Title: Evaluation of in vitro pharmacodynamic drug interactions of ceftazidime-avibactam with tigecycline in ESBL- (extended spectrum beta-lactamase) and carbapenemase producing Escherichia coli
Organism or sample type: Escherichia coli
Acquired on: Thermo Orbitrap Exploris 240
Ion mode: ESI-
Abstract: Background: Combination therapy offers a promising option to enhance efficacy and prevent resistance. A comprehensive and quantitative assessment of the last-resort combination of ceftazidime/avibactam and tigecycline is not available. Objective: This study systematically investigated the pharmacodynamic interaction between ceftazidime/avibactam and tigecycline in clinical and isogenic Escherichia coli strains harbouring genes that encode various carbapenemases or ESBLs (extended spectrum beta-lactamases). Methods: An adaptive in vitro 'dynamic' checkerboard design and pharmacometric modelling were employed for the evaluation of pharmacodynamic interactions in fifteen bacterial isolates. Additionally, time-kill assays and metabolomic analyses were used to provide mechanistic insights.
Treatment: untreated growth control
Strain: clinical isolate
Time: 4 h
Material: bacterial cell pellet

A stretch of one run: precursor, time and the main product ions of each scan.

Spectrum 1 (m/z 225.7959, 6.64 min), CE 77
- dominant, >33%: 125.9001
- intermediate, 8-33%: 123.9027; 127.8977; 225.7972
- minor, <8%: 89.9293

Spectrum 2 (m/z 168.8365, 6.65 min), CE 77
- dominant, >33%: 168.8366
- minor, <8%: 57.0834; 73.0701; 79.0672; 94.0277

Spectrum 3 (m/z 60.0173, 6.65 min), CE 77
- dominant, >33%: 60.0173

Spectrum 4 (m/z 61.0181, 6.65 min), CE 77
- dominant, >33%: 61.0182

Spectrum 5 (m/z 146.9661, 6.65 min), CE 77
- dominant, >33%: 61.9885
- minor, <8%: 45.9935

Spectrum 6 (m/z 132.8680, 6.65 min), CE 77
- dominant, >33%: 132.8681
- minor, <8%: 60.8908; 105.9975

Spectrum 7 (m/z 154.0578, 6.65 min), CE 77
- dominant, >33%: 47.9995
- minor, <8%: 41.2023; 48.6841; 64.0589; 89.5940

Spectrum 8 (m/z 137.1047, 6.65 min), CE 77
- dominant, >33%: 137.1048
- minor, <8%: 79.9606; 99.9262

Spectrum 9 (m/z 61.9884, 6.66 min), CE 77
- dominant, >33%: 61.9885
- minor, <8%: 45.9935

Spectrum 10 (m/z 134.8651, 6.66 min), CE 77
- dominant, >33%: 134.8656
- minor, <8%: 99.9257

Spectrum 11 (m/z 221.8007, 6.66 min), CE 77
- dominant, >33%: 123.9022
- intermediate, 8-33%: 221.8009
- minor, <8%: 59.4135; 98.0893

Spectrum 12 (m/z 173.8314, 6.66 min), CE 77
- dominant, >33%: 173.8311
- intermediate, 8-33%: 95.2238; 101.6307; 124.6058; 143.9892
